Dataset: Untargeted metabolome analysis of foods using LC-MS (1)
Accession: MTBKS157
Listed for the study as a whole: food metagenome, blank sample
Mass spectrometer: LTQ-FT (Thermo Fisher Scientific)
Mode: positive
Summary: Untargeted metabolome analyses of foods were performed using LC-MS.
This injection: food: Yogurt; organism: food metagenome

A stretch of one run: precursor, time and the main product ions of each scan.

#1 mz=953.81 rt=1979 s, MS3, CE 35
626.903 3
640.583 3
697.062 10
741.485 4
747.720 4
783.589 7
787.274 39
796.013 100
796.679 56
797.843 6
843.805 4
852.903 9
896.328 3
923.414 3
931.719 5
935.978 10
936.648 7
940.295 8

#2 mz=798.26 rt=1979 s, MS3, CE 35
341.919 2
517.550 3
592.134 8
600.515 2
612.060 3
624.562 3
626.296 5
631.633 26
640.477 100
641.154 27
674.573 2
682.764 2
697.015 14
741.653 2
789.094 10
789.829 7

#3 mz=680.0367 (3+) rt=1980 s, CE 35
444.267 13
531.216 13
626.992 13
630.461 38
636.377 44
668.856 11
787.503 13
796.269 50
798.083 45
798.713 46
852.785 10
853.852 15
862.075 16
862.815 23
888.360 15
897.331 33
953.893 100
954.668 21

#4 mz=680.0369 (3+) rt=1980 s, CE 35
444.291 10
626.966 17
630.330 31
636.293 43
668.636 8
787.175 7
796.253 60
798.220 74
852.816 11
853.574 13
854.203 7
862.320 28
888.209 12
897.250 39
953.864 100
1933.951 6
1936.976 13
1991.700 7

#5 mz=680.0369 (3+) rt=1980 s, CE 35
444.321 12
531.363 14
627.205 15
630.527 38
636.384 65
787.364 14
796.313 49
797.234 13
798.301 73
799.221 13
853.815 20
862.348 29
863.247 12
888.384 12
897.360 41
953.844 100
954.805 30
1995.489 34

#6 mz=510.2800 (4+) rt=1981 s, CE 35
501.950 4
598.593 5
599.218 3
630.105 3
630.742 12
635.933 10
636.564 100
674.584 2
796.309 6
1965.261 3
1986.483 5

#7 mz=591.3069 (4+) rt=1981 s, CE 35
530.087 11
533.234 8
537.603 8
546.571 12
551.149 15
672.475 19
680.406 12
690.284 12
706.460 11
716.474 9
722.416 15
728.490 38
732.365 12
734.490 27
738.463 55
744.444 100
1893.630 7
1983.517 16

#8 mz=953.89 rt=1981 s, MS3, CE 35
631.592 2
653.974 3
699.225 3
708.617 4
747.779 4
783.263 3
787.310 21
796.281 100
797.214 10
798.182 4
852.722 3
854.832 10
888.593 4
897.396 8
936.271 6
937.252 2
939.735 8
944.805 3

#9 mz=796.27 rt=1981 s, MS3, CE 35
567.877 13
631.568 23
640.022 31
648.583 19
688.740 43
697.069 53
697.806 100
699.119 18
738.665 37
740.508 14
744.441 23
747.811 53
752.863 58
770.123 24
774.187 18
778.331 34
787.163 75
788.165 14

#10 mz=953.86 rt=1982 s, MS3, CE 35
680.654 3
697.468 12
732.192 5
738.716 4
773.091 3
774.617 3
782.226 4
787.258 23
789.676 5
796.224 100
797.884 4
832.399 4
852.765 6
897.279 4
931.935 4
936.328 6
939.611 11
944.604 5

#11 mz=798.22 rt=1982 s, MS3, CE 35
316.394 4
472.317 2
576.521 2
605.535 3
613.584 5
626.382 3
631.809 14
640.632 100
697.214 8
733.528 3
776.066 3
788.879 4

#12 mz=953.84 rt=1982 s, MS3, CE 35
640.534 8
678.776 8
681.018 5
688.151 5
689.037 5
697.040 5
753.048 6
787.040 14
787.829 23
796.185 100
797.818 5
798.606 6
808.628 5
852.935 6
853.760 4
854.899 4
936.050 4
939.920 11

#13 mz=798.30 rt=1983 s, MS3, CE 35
427.316 2
600.116 2
631.830 23
632.748 9
640.597 100
641.553 18
679.242 2
697.535 6
700.065 2
767.981 2
779.574 4
780.577 4
789.154 17

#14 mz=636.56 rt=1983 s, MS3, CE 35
202.934 10
271.073 7
316.207 28
317.310 6
525.271 9
531.272 100
531.984 7
562.689 7
563.441 6
568.980 48
592.946 8
598.553 7
621.108 23
621.979 6
624.505 30
625.434 5
627.030 40
627.795 7

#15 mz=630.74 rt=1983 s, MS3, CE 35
202.717 26
251.539 34
271.943 12
427.587 17
493.847 34
525.008 59
526.787 21
531.800 19
563.237 44
564.262 68
569.181 100
569.867 39
586.727 38
593.300 52
607.392 86
615.430 48
620.926 59
621.645 17

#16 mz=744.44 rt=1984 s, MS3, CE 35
636.684 5
653.014 7
656.771 17
662.268 39
663.004 19
664.915 5
666.502 27
672.575 100
675.387 8
678.443 21
684.447 41
690.482 24
707.192 6
722.919 5
726.501 16
729.060 5
732.296 21
732.932 7

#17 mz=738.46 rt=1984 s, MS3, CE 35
316.261 11
591.580 12
611.868 6
656.522 59
660.542 27
662.352 83
663.547 17
666.318 86
669.445 6
672.525 100
673.405 10
678.393 29
684.384 26
707.388 6
710.111 14
716.154 7
725.943 7
728.945 10

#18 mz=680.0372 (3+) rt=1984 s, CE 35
627.066 14
630.429 34
636.456 57
796.310 54
797.348 16
798.230 64
799.111 22
852.806 11
853.807 18
862.370 28
896.924 18
897.623 22
953.873 100
954.773 32
1914.683 26
1946.366 28
1957.245 25
1959.968 12

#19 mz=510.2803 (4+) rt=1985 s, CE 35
502.089 3
598.416 2
599.093 5
627.103 3
630.530 15
635.848 5
636.565 100
638.340 2
796.332 8
1961.313 4

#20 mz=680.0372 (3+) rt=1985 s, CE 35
444.310 16
626.943 14
630.203 14
630.850 26
636.534 82
668.774 11
787.338 12
796.305 63
797.286 13
798.019 47
798.775 54
853.809 25
862.362 33
888.400 13
897.362 46
953.859 100
954.881 46
1985.959 11

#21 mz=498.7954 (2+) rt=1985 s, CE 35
247.047 6
360.269 14
436.325 3
473.335 4
481.537 25
490.009 100
544.365 6
619.734 6
620.469 23
621.428 5
637.510 7
732.588 4
733.552 14
740.492 13
750.537 11
751.565 4
847.379 4
864.596 3

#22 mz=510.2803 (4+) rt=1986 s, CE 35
501.969 3
532.828 2
598.820 7
630.826 15
636.092 7
636.697 100
674.953 2
796.375 5
797.256 2
1970.521 2
1973.037 2
1983.037 6

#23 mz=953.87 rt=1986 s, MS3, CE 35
640.708 9
696.994 3
730.660 4
738.645 3
747.970 5
783.435 4
787.305 12
789.035 4
796.287 100
797.232 5
798.365 7
852.962 7
853.587 6
888.465 9
897.897 3
927.013 3
936.176 9
939.993 8

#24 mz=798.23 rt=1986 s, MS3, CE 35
626.332 5
627.424 3
631.818 14
640.642 100
641.594 5
683.341 4
689.673 3
697.187 9
706.087 4
734.233 2
780.973 6
783.744 3
789.102 3
789.864 2

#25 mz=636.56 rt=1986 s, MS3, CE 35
203.082 6
271.216 4
316.172 13
432.885 3
525.175 3
525.793 7
531.435 100
560.193 4
563.041 9
568.935 43
569.624 11
598.894 4
614.790 4
620.682 11
621.525 17
624.414 15
625.356 6
627.107 28

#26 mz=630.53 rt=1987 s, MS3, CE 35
203.025 25
289.431 5
316.294 13
427.355 4
483.415 17
502.572 14
517.330 15
525.352 83
562.871 23
563.763 5
569.469 98
577.489 11
593.151 39
596.309 4
615.584 13
618.706 22
621.059 100
625.525 9

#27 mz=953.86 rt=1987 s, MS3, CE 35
632.288 4
640.882 4
696.853 4
697.681 4
739.496 3
748.099 5
752.683 3
782.479 3
787.473 18
788.878 3
796.263 100
797.305 4
852.851 3
888.290 3
896.757 3
897.465 5
906.298 3
939.746 5

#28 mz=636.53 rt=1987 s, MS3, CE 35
202.767 9
316.267 47
317.197 5
458.801 7
531.409 100
532.117 11
562.632 23
568.676 90
569.329 8
587.229 17
603.070 11
603.914 9
616.415 6
620.746 23
621.391 7
622.280 19
627.116 88
628.233 15

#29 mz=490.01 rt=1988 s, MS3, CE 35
229.169 3
230.079 6
247.126 9
343.197 6
359.251 2
360.261 4
367.007 5
409.991 5
424.002 6
431.928 2
432.645 2
435.471 4
473.075 9
481.355 100
481.983 24

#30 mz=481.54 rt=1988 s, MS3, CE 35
228.416 9
298.173 5
302.894 7
317.376 5
342.129 13
343.262 18
344.303 10
352.880 15
367.219 7
402.934 13
416.984 5
424.801 11
432.490 5
436.900 7
458.929 20
464.259 10
467.548 5
473.145 100

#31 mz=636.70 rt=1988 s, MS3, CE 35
203.046 9
316.123 26
317.452 6
525.443 15
531.523 100
562.799 11
563.877 7
569.175 56
570.871 4
575.323 11
583.618 4
593.372 4
598.519 14
621.485 16
624.947 10
625.874 3
627.035 38
627.722 18

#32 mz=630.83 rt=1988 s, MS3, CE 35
250.182 8
271.123 12
316.242 18
324.558 29
344.031 9
518.607 12
525.446 100
556.489 31
562.939 42
565.015 12
569.769 90
592.580 22
597.995 11
614.008 7
615.357 39
616.984 10
621.486 49
622.359 23

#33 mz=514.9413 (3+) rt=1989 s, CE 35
357.334 6
492.966 3
594.024 33
690.292 3
699.102 100

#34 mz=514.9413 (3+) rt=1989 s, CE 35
357.269 5
466.344 2
492.997 2
594.096 32
642.402 3
699.182 100
700.050 5

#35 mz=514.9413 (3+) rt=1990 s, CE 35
357.250 5
466.326 3
492.890 3
594.115 30
595.050 3
642.498 2
690.220 3
699.210 100
700.057 12
700.666 2

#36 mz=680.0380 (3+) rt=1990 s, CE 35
444.259 15
627.390 17
630.289 27
631.024 17
636.417 77
796.335 63
797.342 18
798.244 93
799.159 28
853.404 31
854.288 22
862.068 15
862.800 23
888.281 16
897.288 57
953.834 100
954.915 47
1990.354 19

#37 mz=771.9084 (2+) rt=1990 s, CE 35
299.202 7
488.376 9
623.096 17
672.396 11
673.044 8
685.023 9
690.285 7
699.204 57
754.675 9
763.397 15
984.581 27
985.607 10
1055.648 24
1056.820 8
1186.647 22
1187.644 11
1244.681 100
1245.764 45

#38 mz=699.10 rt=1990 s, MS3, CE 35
509.471 8
549.951 13
559.944 19
568.984 78
576.002 12
585.099 16
599.417 13
613.727 8
628.259 11
633.594 8
640.573 16
642.279 34
649.461 39
650.547 10
661.036 31
685.027 100
689.939 51
690.646 16

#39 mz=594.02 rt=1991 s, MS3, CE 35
233.263 14
356.396 11
430.335 15
454.893 14
463.827 56
464.471 13
486.749 18
494.619 10
495.943 13
519.493 27
523.238 8
536.135 10
544.505 45
545.359 15
556.121 10
579.929 38
584.936 100
585.655 32

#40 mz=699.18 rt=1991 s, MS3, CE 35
497.494 10
559.943 20
569.102 90
594.072 12
599.530 20
628.125 17
633.663 23
640.667 22
641.615 12
642.596 24
649.446 30
650.209 20
650.979 12
660.956 18
661.568 12
681.518 10
685.163 100
690.248 72

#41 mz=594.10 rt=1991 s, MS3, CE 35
233.162 14
261.117 12
430.508 10
445.112 11
454.924 13
455.616 9
463.921 61
486.436 24
508.983 6
535.718 12
544.468 30
545.461 15
556.345 6
569.944 7
576.604 11
580.091 44
585.196 100
585.937 12

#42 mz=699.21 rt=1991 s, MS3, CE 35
550.041 14
559.835 21
560.560 9
568.892 42
569.693 20
576.092 11
594.020 9
599.675 23
628.387 13
633.732 20
640.710 15
641.591 11
642.675 16
649.434 22
650.036 19
661.259 27
685.122 100
690.136 49

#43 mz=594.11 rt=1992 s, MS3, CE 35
261.227 5
430.355 10
444.968 11
455.024 21
464.003 66
464.904 8
471.189 6
486.668 22
487.427 8
512.885 10
519.566 15
528.721 7
536.138 15
536.975 12
544.507 52
580.087 39
584.862 42
585.473 100

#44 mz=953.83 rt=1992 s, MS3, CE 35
562.622 5
624.485 5
697.578 5
747.515 6
766.293 6
778.998 12
783.553 5
787.054 8
788.079 7
796.061 100
796.669 32
798.172 19
848.570 5
897.186 5
910.131 4
935.846 10
939.663 13
944.496 5

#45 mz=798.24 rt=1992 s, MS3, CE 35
316.230 4
404.906 5
543.535 6
609.526 5
619.132 4
623.800 4
631.476 19
632.211 7
640.425 100
641.105 78
688.813 7
697.480 13
712.429 7
733.494 4
766.738 7
774.323 6
784.223 4
789.197 6

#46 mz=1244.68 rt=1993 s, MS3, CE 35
642.502 5
740.605 12
757.463 26
812.456 7
871.549 7
888.464 9
889.615 4
967.545 4
984.628 11
1053.474 3
1070.645 16
1098.709 25
1116.639 34
1147.764 5
1199.689 6
1210.245 4
1226.927 21
1227.705 100

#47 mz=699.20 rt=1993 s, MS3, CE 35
410.505 11
457.241 10
462.092 9
494.477 20
509.322 20
569.115 100
576.513 20
601.120 12
628.196 9
641.466 19
642.088 13
642.870 24
649.673 15
658.230 12
676.014 15
676.637 12
685.006 29
690.168 83

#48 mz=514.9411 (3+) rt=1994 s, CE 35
357.324 5
492.876 3
593.994 31
642.443 3
690.197 3
699.065 100

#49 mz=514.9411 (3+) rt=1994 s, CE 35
357.273 6
492.975 3
594.093 31
642.335 2
699.175 100
700.090 5

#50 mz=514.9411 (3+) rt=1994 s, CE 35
357.290 6
493.008 4
594.140 32
594.983 4
642.686 2
699.223 100
700.075 14

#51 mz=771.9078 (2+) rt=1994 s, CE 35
299.311 7
488.481 12
559.526 11
623.063 27
642.383 5
672.450 19
685.046 8
699.109 65
763.394 12
984.602 36
985.616 7
1055.656 23
1056.731 10
1098.580 7
1186.688 30
1187.694 10
1244.698 100
1245.689 52

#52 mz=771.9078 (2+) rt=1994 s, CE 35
488.284 14
559.313 9
623.088 28
642.659 11
672.449 13
699.217 65
700.025 9
763.386 24
764.009 8
984.618 33
985.635 12
1055.630 24
1056.681 13
1186.667 23
1187.616 14
1244.669 100
1245.689 65
1246.765 18

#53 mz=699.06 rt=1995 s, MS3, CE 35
509.377 10
549.846 7
559.798 14
569.003 100
594.051 9
599.383 19
628.038 8
633.695 14
640.661 19
641.575 9
642.465 18
649.651 34
650.519 10
660.959 25
676.787 9
681.468 13
685.094 86
690.165 78

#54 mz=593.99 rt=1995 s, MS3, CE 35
261.095 25
430.341 29
444.889 35
454.933 60
463.921 100
486.357 24
494.348 27
508.891 21
512.482 36
519.406 41
535.776 19
544.312 39
545.320 35
558.390 21
576.640 27
579.919 70
584.925 78
585.898 81

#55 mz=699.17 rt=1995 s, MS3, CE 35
509.485 10
519.488 11
550.118 10
560.289 29
569.092 88
599.683 17
614.018 11
627.934 13
633.671 32
640.489 11
641.610 15
642.541 15
649.660 34
650.547 22
660.914 25
676.223 11
685.183 100
690.150 59

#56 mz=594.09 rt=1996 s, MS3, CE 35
261.103 9
430.428 11
444.798 12
454.819 29
455.568 7
463.857 62
486.197 15
486.958 9
496.187 7
519.495 24
528.470 15
535.998 15
544.512 63
570.078 8
576.377 9
580.044 46
585.139 100
586.037 16

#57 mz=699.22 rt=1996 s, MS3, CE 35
509.342 13
519.657 8
559.792 15
569.150 72
576.218 10
594.123 11
599.338 14
614.188 9
633.716 22
640.657 17
641.499 12
642.436 12
643.113 9
649.615 35
650.614 11
661.201 31
685.219 100
690.220 38

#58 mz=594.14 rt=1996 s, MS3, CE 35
261.180 12
430.332 14
454.750 11
463.808 51
464.504 21
486.353 15
486.983 11
497.280 12
519.520 35
535.946 11
544.445 51
545.574 32
556.529 10
558.193 15
572.217 11
580.005 43
585.134 100
586.020 22

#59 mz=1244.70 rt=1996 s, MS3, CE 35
486.069 4
642.430 6
740.471 8
757.387 32
871.473 18
887.872 6
888.705 6
967.670 5
984.526 9
1070.646 15
1098.613 18
1116.696 15
1147.524 5
1184.553 5
1199.704 7
1210.724 7
1226.997 27
1227.786 100

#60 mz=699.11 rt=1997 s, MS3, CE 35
447.194 16
494.627 20
497.353 18
542.826 32
550.463 40
559.861 22
560.953 37
569.171 90
590.868 16
592.238 18
640.520 16
641.568 57
649.664 54
650.712 15
661.276 51
685.019 71
690.288 100
691.002 15

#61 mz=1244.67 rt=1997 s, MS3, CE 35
642.249 4
660.694 5
740.375 3
757.542 29
860.542 4
871.402 5
888.564 13
984.502 6
1053.395 5
1070.653 12
1098.786 15
1116.576 22
1147.569 5
1166.531 4
1199.759 4
1209.690 5
1226.869 16
1227.695 100

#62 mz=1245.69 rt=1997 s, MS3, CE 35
660.613 9
740.388 17
757.369 35
758.378 11
860.319 8
888.459 14
968.088 8
1070.839 14
1071.820 17
1081.838 8
1098.675 26
1099.677 14
1116.456 14
1117.682 16
1185.653 7
1211.709 10
1227.622 100
1228.543 77

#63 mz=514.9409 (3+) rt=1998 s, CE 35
357.324 5
492.860 3
594.024 28
699.108 100

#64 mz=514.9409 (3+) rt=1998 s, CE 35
357.283 5
492.829 2
594.068 31
699.164 100
700.059 4

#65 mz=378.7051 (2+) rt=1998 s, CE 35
226.100 15
251.232 4
263.134 64
264.251 6
305.282 14
312.737 12
321.371 72
355.871 10
361.041 11
370.022 100
370.834 13
476.329 12
477.409 7
494.365 98
495.387 20
513.279 26
514.370 7
609.554 7

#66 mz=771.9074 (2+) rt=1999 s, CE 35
281.301 8
488.391 9
559.445 9
622.944 11
623.586 5
642.542 6
672.454 11
685.264 7
699.151 56
763.469 10
984.600 27
985.646 9
1055.612 23
1056.643 10
1186.653 24
1187.686 10
1244.693 100
1245.716 40

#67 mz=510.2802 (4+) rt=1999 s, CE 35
501.762 3
532.598 2
598.740 8
627.074 2
630.478 16
636.351 100
637.299 3
638.275 2
796.022 6
796.758 4
1964.156 2
1981.794 7
1989.569 2

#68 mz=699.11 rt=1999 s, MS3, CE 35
560.092 24
568.965 75
569.604 17
584.759 10
593.966 17
599.332 23
614.044 12
628.076 17
633.785 20
640.511 29
642.466 15
649.506 72
650.505 22
660.973 30
661.620 10
681.339 10
685.118 100
690.191 68

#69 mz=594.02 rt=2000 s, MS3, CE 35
233.098 4
261.115 7
382.372 4
430.387 11
454.981 31
463.875 31
464.596 8
486.499 9
508.962 6
519.513 10
535.727 10
536.558 7
544.459 29
556.007 5
576.377 8
579.981 29
585.066 100
585.938 8

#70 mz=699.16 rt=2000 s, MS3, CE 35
549.848 13
560.125 15
568.917 52
569.553 17
585.209 10
594.127 14
599.398 19
628.435 15
633.447 17
640.485 16
641.224 12
642.498 27
649.612 45
650.436 16
660.872 8
661.563 12
685.224 100
690.214 60

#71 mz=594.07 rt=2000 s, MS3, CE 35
260.990 10
356.291 11
414.363 9
430.402 22
445.149 11
455.279 10
463.919 47
486.403 12
497.167 10
509.010 9
519.557 24
544.480 72
545.731 26
571.490 15
579.921 47
580.572 11
585.190 100
586.024 18

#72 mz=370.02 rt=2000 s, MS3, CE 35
128.929 2
197.117 3
208.100 3
209.300 3
226.707 5
235.282 3
252.480 3
263.218 100
264.127 14
296.258 10
312.916 12
321.320 89
339.315 3
346.995 45
352.312 7
355.828 55
361.047 86
361.823 6

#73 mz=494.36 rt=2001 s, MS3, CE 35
321.394 2
322.340 3
339.315 19
346.194 2
362.698 5
363.368 20
379.414 8
381.261 17
382.355 3
407.336 9
448.339 4
449.496 3
450.494 3
458.466 4
459.255 3
466.480 28
476.394 100
477.366 35

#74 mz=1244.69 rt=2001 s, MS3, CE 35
608.373 3
625.229 3
626.694 4
642.527 5
660.484 6
740.151 4
757.547 31
860.602 9
871.404 4
888.452 10
915.676 4
967.448 7
984.572 9
1070.604 15
1098.634 24
1116.833 15
1226.667 16
1227.654 100
